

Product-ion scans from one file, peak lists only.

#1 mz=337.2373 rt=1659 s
Product m/z	95.082	109.100	121.101	135.107	149.129	157.108	175.145	177.157	195.136	209.154	221.154	235.169	255.206	259.171	273.211	283.201	291.228	292.232	293.229	301.217	319.227	337.237
Relative intensity	0.037	0.053	0.056	0.117	0.156	0.036	0.039	0.033	0.034	0.087	0.031	0.039	0.043	0.052	0.114	0.032	1.000	0.210	0.041	0.121	0.106	0.113
